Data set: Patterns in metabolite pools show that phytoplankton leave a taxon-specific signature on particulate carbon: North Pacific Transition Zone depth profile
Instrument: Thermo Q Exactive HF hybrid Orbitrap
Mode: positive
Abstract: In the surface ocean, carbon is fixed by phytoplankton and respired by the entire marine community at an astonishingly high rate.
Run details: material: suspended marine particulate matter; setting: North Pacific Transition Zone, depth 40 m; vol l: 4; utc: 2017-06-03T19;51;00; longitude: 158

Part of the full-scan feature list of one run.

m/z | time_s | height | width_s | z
195.123 | 131 | 5.8e6 | 5 | 1
212.149 | 131 | 1.2e6 | 5 | 1
231.170 | 133 | 1.6e6 | 11 | 1
202.180 | 136 | 9.8e5 | 6 | 1
183.102 | 136 | 7.5e5 | 14 | -
165.091 | 136 | 5.9e5 | 13 | -
183.121 | 136 | 4.4e5 | 12 | -
119.086 | 136 | 4.1e5 | 13 | -
227.175 | 137 | 8.6e5 | 6 | 1
151.097 | 140 | 6.5e6 | 4 | 1
182.118 | 140 | 4.3e6 | 13 | -
168.123 | 140 | 4.0e6 | 4 | 1
132.102 | 140 | 1.8e6 | 5 | 1
100.076 | 140 | 1.2e6 | 5 | 1
217.155 | 140 | 6.9e5 | 5 | -
130.086 | 140 | 5.6e5 | 5 | -
295.165 | 140 | 5.2e5 | 5 | 1
239.175 | 140 | 4.4e5 | 5 | -
166.098 | 140 | 4.0e5 | 131 | -
124.087 | 141 | 6.1e6 | 4 | 1
153.074 | 141 | 1.8e6 | 7 | 1
125.082 | 141 | 1.7e6 | 5 | -
239.139 | 141 | 1.1e6 | 5 | 1
200.128 | 141 | 1.0e6 | 15 | 1
165.114 | 141 | 7.6e5 | 5 | 1
185.100 | 141 | 7.0e5 | 7 | -
247.167 | 141 | 5.3e5 | 5 | -
203.139 | 141 | 4.2e5 | 5 | -
126.066 | 141 | 1.2e6 | 235 | 1
98.072 | 141 | 9.5e5 | 5 | -
101.071 | 142 | 3.1e6 | 11 | 1
125.071 | 143 | 1.5e6 | 17 | -
110.072 | 143 | 7.1e5 | 107 | 1
88.113 | 145 | 2.8e6 | 395 | -
186.124 | 145 | 9.6e5 | 398 | 1
74.097 | 150 | 7.1e6 | 25 | -
113.108 | 154 | 4.2e5 | 17 | -
194.104 | 155 | 6.2e6 | 20 | 1
445.165 | 155 | 8.3e5 | 168 | -
656.253 | 156 | 3.9e5 | 121 | -
123.056 | 160 | 1.5e6 | 10 | 1
260.113 | 160 | 6.6e5 | 25 | -
257.153 | 163 | 7.6e5 | 34 | -
296.046 | 166 | 3.9e6 | 32 | 1
428.276 | 166 | 9.2e5 | 39 | 1
341.104 | 166 | 6.9e5 | 27 | 1
149.014 | 166 | 4.3e5 | 30 | -
101.071 | 178 | 1.5e6 | 158 | -
144.982 | 193 | 1.2e7 | 184 | 1
233.915 | 194 | 5.1e6 | 50 | 1
353.936 | 194 | 1.8e6 | 99 | 1
237.911 | 194 | 1.0e6 | 49 | 1
324.846 | 194 | 6.1e5 | 43 | 1
322.848 | 195 | 4.9e5 | 43 | 1
203.139 | 211 | 7.4e5 | 19 | 1
252.109 | 215 | 2.1e6 | 18 | 1
136.062 | 215 | 8.1e5 | 19 | 1
172.088 | 222 | 6.5e5 | 8 | 1
171.084 | 222 | 8.8e6 | 8 | 1
153.074 | 222 | 5.1e6 | 8 | 1
229.155 | 222 | 4.1e5 | 23 | -
150.113 | 223 | 8.3e5 | 10 | 1
121.040 | 230 | 7.6e5 | 28 | 1
139.050 | 230 | 5.8e5 | 29 | 1
61.040 | 232 | 7.3e5 | 151 | -
112.051 | 242 | 4.1e5 | 19 | -
88.076 | 244 | 7.3e5 | 79 | 1
104.071 | 247 | 1.5e6 | 13 | 1
124.040 | 262 | 2.8e6 | 37 | 1
268.104 | 271 | 8.4e6 | 21 | 1
273.089 | 271 | 2.0e6 | 22 | 1
479.192 | 271 | 1.3e6 | 25 | 1
129.102 | 271 | 1.0e6 | 12 | 1
84.081 | 274 | 1.2e6 | 412 | -
214.064 | 280 | 5.9e6 | 44 | -
154.053 | 280 | 6.5e5 | 17 | -
127.033 | 281 | 8.1e5 | 45 | -
215.068 | 283 | 5.1e5 | 45 | -
125.071 | 285 | 8.3e5 | 153 | -
268.014 | 285 | 4.9e5 | 228 | -
136.062 | 286 | 2.0e7 | 15 | 1
347.150 | 286 | 4.3e5 | 15 | 1
250.988 | 318 | 4.2e6 | 227 | -
312.041 | 318 | 9.1e5 | 155 | -
265.004 | 318 | 5.2e5 | 293 | -
400.244 | 318 | 5.1e5 | 251 | -
383.218 | 319 | 4.5e5 | 250 | -
96.045 | 322 | 3.9e5 | 5 | -
154.053 | 325 | 2.0e6 | 14 | 1
126.066 | 326 | 1.0e7 | 13 | 1
215.106 | 327 | 5.6e5 | 14 | -
96.045 | 328 | 7.7e5 | 6 | -
84.064 | 330 | 5.0e5 | 74 | -
147.984 | 331 | 5.1e5 | 48 | -
442.869 | 332 | 8.1e5 | 19 | -
355.934 | 333 | 1.2e6 | 67 | -
411.780 | 333 | 1.2e6 | 9 | -
275.103 | 333 | 1.1e6 | 14 | 1
194.886 | 333 | 6.2e5 | 17 | -
502.711 | 333 | 4.8e5 | 9 | -
196.108 | 333 | 3.8e5 | 20 | -
138.055 | 334 | 4.8e8 | 21 | 1
144.982 | 334 | 2.3e7 | 45 | 1
233.915 | 334 | 1.9e7 | 17 | 1
324.846 | 334 | 8.4e6 | 12 | 1
322.848 | 334 | 6.4e6 | 12 | 1
237.911 | 334 | 3.7e6 | 17 | 1
413.778 | 334 | 2.0e6 | 9 | 1
192.888 | 334 | 7.5e5 | 14 | -
328.842 | 334 | 6.6e5 | 11 | -
103.956 | 334 | 4.5e5 | 29 | -
417.775 | 334 | 4.0e5 | 10 | -
94.066 | 335 | 4.7e6 | 21 | -
353.936 | 335 | 2.6e6 | 76 | -
119.061 | 335 | 1.1e6 | 21 | -
444.867 | 335 | 7.5e5 | 20 | -
221.898 | 335 | 4.2e5 | 16 | -
96.045 | 335 | 1.0e6 | 15 | -
137.637 | 335 | 5.9e5 | 18 | -
138.475 | 335 | 5.3e5 | 18 | -
93.058 | 337 | 5.1e5 | 23 | -
174.022 | 338 | 3.1e6 | 16 | 1
139.052 | 339 | 2.0e6 | 21 | -
90.092 | 339 | 1.0e6 | 81 | -
138.140 | 339 | 4.7e5 | 5 | -
158.118 | 346 | 5.0e5 | 24 | -
125.071 | 347 | 8.4e5 | 26 | -
181.102 | 347 | 5.6e5 | 22 | 1
184.073 | 355 | 4.5e5 | 32 | -
166.086 | 356 | 7.6e6 | 27 | 1
120.081 | 356 | 5.3e6 | 26 | 1
118.065 | 356 | 4.4e5 | 47 | -
118.123 | 356 | 6.7e5 | 19 | 1
103.055 | 357 | 4.9e5 | 25 | -
74.097 | 360 | 2.0e6 | 69 | -
218.139 | 363 | 8.3e5 | 35 | -
200.049 | 366 | 7.5e5 | 51 | -
130.159 | 368 | 5.0e5 | 392 | -
125.082 | 374 | 5.8e5 | 188 | -
188.958 | 381 | 4.0e5 | 65 | -
61.040 | 384 | 7.6e5 | 58 | -
116.144 | 385 | 2.7e6 | 575 | -
165.077 | 385 | 2.0e6 | 19 | 1
239.139 | 385 | 5.4e5 | 66 | -
232.118 | 386 | 2.5e6 | 21 | 1
124.087 | 386 | 1.8e6 | 66 | -
125.071 | 386 | 9.6e5 | 54 | -
198.099 | 386 | 8.1e5 | 25 | -
137.046 | 386 | 1.3e7 | 26 | 1
96.064 | 386 | 4.4e5 | 72 | -
150.078 | 392 | 2.5e6 | 15 | 1
99.056 | 392 | 8.0e5 | 61 | 1
95.061 | 396 | 8.4e6 | 72 | -
112.087 | 396 | 4.1e6 | 65 | -
228.098 | 396 | 1.4e6 | 15 | 1
112.051 | 397 | 8.9e6 | 14 | 1
455.189 | 399 | 9.1e5 | 12 | 1
439.186 | 399 | 5.7e5 | 18 | 1
144.102 | 400 | 1.7e7 | 20 | 1
212.139 | 400 | 5.1e5 | 21 | -
269.955 | 405 | 4.3e5 | 28 | -
219.170 | 407 | 2.1e6 | 13 | 1
207.171 | 409 | 1.2e6 | 18 | -
463.047 | 409 | 8.1e5 | 21 | -
77.080 | 411 | 1.1e7 | 24 | 1
76.076 | 413 | 3.1e8 | 24 | -
152.141 | 414 | 1.5e6 | 18 | -
213.123 | 414 | 6.4e5 | 73 | -
151.144 | 415 | 2.0e8 | 18 | 1
401.125 | 415 | 1.0e7 | 20 | 1
490.058 | 415 | 1.8e6 | 21 | -
184.064 | 415 | 1.1e6 | 15 | -
213.066 | 415 | 1.1e6 | 19 | 1
492.056 | 415 | 7.9e5 | 21 | -
206.035 | 417 | 7.7e5 | 21 | -
240.077 | 417 | 6.8e5 | 19 | -
193.155 | 418 | 4.1e5 | 22 | -
326.056 | 419 | 4.1e5 | 28 | -
179.024 | 420 | 1.5e6 | 23 | -
181.022 | 420 | 7.4e5 | 23 | -
77.082 | 420 | 4.2e5 | 14 | -
267.957 | 420 | 5.0e5 | 27 | -
112.051 | 421 | 3.8e7 | 13 | 1
285.145 | 421 | 8.7e6 | 26 | 1
223.094 | 421 | 3.9e6 | 11 | 1
323.139 | 421 | 8.6e5 | 15 | 1
429.005 | 422 | 4.5e5 | 30 | -
113.048 | 424 | 4.2e5 | 13 | -
132.102 | 425 | 1.1e7 | 38 | 1
157.097 | 426 | 5.6e6 | 14 | 1
361.161 | 426 | 6.6e5 | 14 | 1
162.113 | 428 | 8.3e5 | 15 | -
86.097 | 429 | 1.9e6 | 21 | 1
160.097 | 429 | 6.0e5 | 14 | -
153.074 | 429 | 5.7e5 | 15 | -
106.087 | 430 | 1.5e6 | 16 | 1
296.046 | 430 | 4.5e5 | 16 | -
152.071 | 431 | 6.0e6 | 15 | -
99.056 | 431 | 7.1e5 | 22 | -
84.081 | 432 | 1.1e6 | 164 | -
130.086 | 433 | 7.3e5 | 15 | 1
62.061 | 434 | 8.2e6 | 20 | -
250.988 | 434 | 2.9e6 | 18 | -
234.077 | 434 | 2.3e6 | 70 | -
126.066 | 434 | 1.3e6 | 17 | -
104.071 | 434 | 1.0e6 | 21 | -
61.040 | 434 | 7.7e5 | 15 | -
125.071 | 434 | 7.3e5 | 23 | -
312.041 | 434 | 5.4e5 | 17 | -
96.064 | 434 | 4.4e5 | 22 | 1
189.123 | 436 | 4.3e5 | 14 | -
445.165 | 437 | 1.7e6 | 43 | -
273.148 | 437 | 9.1e5 | 21 | -
355.934 | 437 | 5.9e5 | 19 | -
423.183 | 439 | 1.7e6 | 61 | 1
656.253 | 439 | 9.1e5 | 41 | 1
179.005 | 440 | 4.6e5 | 14 | -
550.709 | 440 | 4.4e5 | 29 | -
118.020 | 442 | 4.8e5 | 11 | -
117.967 | 444 | 4.6e5 | 7 | -
326.844 | 444 | 4.6e5 | 11 | -
84.064 | 445 | 4.9e5 | 140 | -
140.068 | 446 | 1.0e6 | 16 | -
193.155 | 446 | 1.0e6 | 19 | -
324.846 | 446 | 7.1e5 | 27 | -
221.035 | 446 | 5.8e5 | 15 | -
120.091 | 446 | 6.3e6 | 19 | -
309.967 | 446 | 4.1e5 | 18 | -
117.756 | 447 | 1.8e6 | 10 | -
118.418 | 447 | 1.6e6 | 4 | -
257.147 | 449 | 2.0e6 | 12 | 1
118.086 | 450 | 1.5e9 | 20 | 1
235.165 | 450 | 2.7e7 | 13 | 1
141.066 | 450 | 1.3e7 | 17 | -
119.084 | 450 | 5.9e6 | 19 | 1
176.140 | 451 | 8.3e5 | 17 | -
288.192 | 451 | 6.5e5 | 17 | -
121.094 | 452 | 4.6e5 | 19 | -
120.093 | 453 | 1.9e6 | 20 | -
329.174 | 453 | 6.7e5 | 18 | -
118.018 | 453 | 4.6e5 | 21 | -
311.965 | 453 | 3.9e5 | 18 | -
204.123 | 453 | 6.0e6 | 20 | 1
142.069 | 453 | 1.1e6 | 15 | -
118.181 | 453 | 9.1e5 | 11 | -
117.993 | 453 | 8.2e5 | 17 | -
322.848 | 453 | 6.2e5 | 19 | -
153.077 | 457 | 1.8e6 | 5 | -
150.058 | 459 | 4.1e6 | 19 | 1
104.071 | 459 | 1.0e6 | 7 | -
237.911 | 459 | 7.9e5 | 90 | -
133.099 | 459 | 6.6e5 | 20 | -
242.150 | 459 | 6.3e5 | 8 | -
136.051 | 459 | 5.2e5 | 17 | -
235.913 | 460 | 3.5e6 | 90 | -
133.032 | 460 | 9.1e5 | 22 | -
268.104 | 460 | 8.1e5 | 12 | -
233.915 | 462 | 3.9e6 | 91 | -
126.066 | 462 | 1.4e6 | 66 | -
125.082 | 463 | 4.6e5 | 80 | -
95.061 | 464 | 6.8e6 | 65 | -
186.124 | 464 | 1.5e6 | 108 | -
61.040 | 464 | 8.2e5 | 9 | -
99.056 | 464 | 6.6e5 | 23 | -
296.046 | 464 | 4.3e5 | 65 | -
112.087 | 465 | 3.4e6 | 65 | 1
194.085 | 465 | 6.0e5 | 125 | -
312.041 | 465 | 5.5e5 | 65 | -
239.139 | 465 | 4.0e5 | 69 | 1
317.135 | 470 | 2.3e6 | 16 | 1
139.143 | 470 | 6.3e5 | 15 | 1
299.160 | 473 | 5.9e5 | 31 | -
141.031 | 475 | 2.7e6 | 9 | 1
160.097 | 475 | 6.4e5 | 19 | 1
205.097 | 479 | 1.7e6 | 16 | 1
137.046 | 479 | 1.4e6 | 22 | -
269.088 | 479 | 4.8e5 | 22 | 1
94.066 | 480 | 1.3e6 | 16 | 1
139.052 | 480 | 8.9e5 | 14 | -
138.055 | 481 | 2.1e8 | 15 | 1
188.071 | 481 | 1.4e6 | 16 | 1
257.153 | 485 | 3.8e5 | 56 | -
145.986 | 488 | 6.1e5 | 63 | -
176.128 | 490 | 3.0e6 | 18 | 1
347.145 | 491 | 3.6e6 | 15 | 1
273.148 | 491 | 1.7e6 | 58 | 1
301.140 | 491 | 6.8e5 | 14 | -
170.092 | 492 | 4.2e5 | 16 | -
175.108 | 493 | 3.9e6 | 11 | 1
112.051 | 493 | 3.7e6 | 13 | 1
244.093 | 493 | 2.1e6 | 13 | 1
158.081 | 494 | 1.2e6 | 12 | 1
148.097 | 495 | 8.2e6 | 19 | 1
455.181 | 495 | 1.1e6 | 13 | 1
180.088 | 497 | 1.1e6 | 12 | 1
160.133 | 498 | 5.2e5 | 16 | 1
143.082 | 498 | 2.7e7 | 15 | 1
174.113 | 498 | 4.3e5 | 27 | -
99.056 | 500 | 7.4e5 | 16 | -
144.982 | 501 | 1.4e7 | 64 | -
62.061 | 501 | 1.1e7 | 70 | 1
146.980 | 501 | 6.3e6 | 65 | 1
171.113 | 501 | 5.1e6 | 122 | -
97.077 | 501 | 1.8e6 | 16 | 1
355.935 | 501 | 8.1e5 | 63 | -
87.092 | 501 | 6.6e5 | 4 | -
125.108 | 501 | 4.3e5 | 73 | -
122.081 | 502 | 3.1e6 | 12 | 1
176.092 | 502 | 1.2e6 | 16 | 1
111.056 | 502 | 4.8e5 | 76 | -
333.169 | 503 | 9.8e5 | 12 | 1
213.109 | 503 | 7.3e5 | 13 | 1
61.040 | 504 | 1.1e6 | 47 | -
153.054 | 505 | 5.4e5 | 13 | -
152.057 | 506 | 3.2e7 | 13 | 1
363.145 | 506 | 5.1e5 | 13 | 1
303.106 | 506 | 4.8e5 | 9 | 1
162.113 | 506 | 3.0e7 | 18 | 1
174.039 | 506 | 9.6e5 | 11 | 1
99.056 | 506 | 6.2e5 | 35 | -
209.084 | 506 | 4.8e5 | 19 | 1
110.072 | 506 | 4.2e5 | 58 | -
445.165 | 507 | 6.5e5 | 13 | 1
243.027 | 507 | 4.8e5 | 15 | -
228.080 | 508 | 8.6e5 | 14 | 1
145.050 | 508 | 5.2e5 | 14 | -
172.116 | 508 | 4.9e5 | 108 | -
241.030 | 511 | 1.3e6 | 16 | -
168.069 | 512 | 3.5e6 | 13 | 1
144.102 | 512 | 6.0e5 | 19 | 1
104.071 | 513 | 7.8e6 | 21 | -
123.028 | 513 | 4.2e6 | 15 | -
122.035 | 513 | 4.0e6 | 15 | -
285.145 | 513 | 2.7e6 | 16 | 1
353.936 | 513 | 1.6e6 | 63 | 1
122.032 | 514 | 7.3e5 | 15 | -
139.050 | 515 | 5.6e5 | 9 | -
72.081 | 515 | 1.6e6 | 13 | 1
61.040 | 515 | 1.0e6 | 36 | -
138.055 | 516 | 7.4e6 | 4 | 1
87.092 | 516 | 2.7e6 | 4 | -
101.071 | 516 | 2.0e6 | 114 | -
98.072 | 516 | 6.7e5 | 66 | -
146.118 | 516 | 6.3e5 | 18 | 1
103.087 | 516 | 6.0e5 | 4 | -
126.103 | 516 | 5.9e5 | 63 | -
126.137 | 516 | 5.9e5 | 4 | -
88.076 | 516 | 5.1e5 | 69 | -
113.071 | 516 | 4.4e5 | 127 | -
85.077 | 516 | 4.1e5 | 4 | -
102.067 | 516 | 3.9e5 | 4 | -
121.032 | 517 | 8.8e7 | 15 | -
126.137 | 520 | 7.8e5 | 11 | 1
180.102 | 521 | 1.6e7 | 14 | 1
236.149 | 521 | 1.1e7 | 20 | 1
147.048 | 521 | 9.9e5 | 15 | -
106.087 | 521 | 4.1e5 | 22 | -
160.097 | 522 | 2.3e7 | 16 | 1
165.058 | 522 | 4.3e6 | 18 | 1
173.092 | 522 | 9.1e5 | 16 | 1
84.064 | 522 | 4.0e5 | 38 | -
143.082 | 523 | 7.1e7 | 15 | 1
166.086 | 523 | 6.0e6 | 14 | 1
97.077 | 523 | 1.2e6 | 18 | 1
158.118 | 523 | 4.2e5 | 21 | -
144.079 | 524 | 5.0e5 | 15 | -
140.038 | 524 | 4.7e5 | 21 | -
189.124 | 524 | 4.0e5 | 19 | -
116.985 | 527 | 4.6e5 | 8 | -
130.086 | 528 | 8.5e5 | 14 | -
175.108 | 531 | 2.9e6 | 10 | 1
158.081 | 531 | 9.3e5 | 11 | 1
116.985 | 532 | 5.2e5 | 5 | -
605.744 | 534 | 5.7e5 | 22 | -
603.746 | 534 | 5.1e5 | 16 | -
607.742 | 534 | 4.1e5 | 22 | -
154.134 | 537 | 1.4e6 | 15 | -
116.985 | 537 | 6.9e5 | 12 | -
114.987 | 537 | 6.4e5 | 21 | -
198.124 | 538 | 7.7e6 | 15 | 1
155.011 | 538 | 8.2e5 | 10 | -
130.050 | 538 | 5.7e5 | 9 | -
312.888 | 538 | 4.7e5 | 21 | -
310.890 | 538 | 4.6e5 | 21 | -
110.072 | 538 | 4.1e5 | 58 | -
98.985 | 538 | 4.0e5 | 10 | -
155.081 | 544 | 1.6e8 | 17 | 1
121.032 | 544 | 1.9e6 | 4 | -
109.076 | 544 | 1.4e6 | 19 | 1
156.079 | 544 | 1.1e6 | 16 | -
180.102 | 544 | 7.7e5 | 4 | -
110.084 | 544 | 7.7e5 | 17 | -
144.102 | 544 | 6.9e5 | 28 | 1
99.056 | 544 | 5.7e5 | 58 | -
111.092 | 544 | 4.7e5 | 24 | -
70.066 | 545 | 3.8e6 | 17 | -
116.071 | 546 | 5.1e7 | 17 | 1
327.159 | 546 | 1.6e6 | 16 | 1
138.055 | 546 | 8.0e5 | 28 | -
178.107 | 546 | 5.6e5 | 46 | -
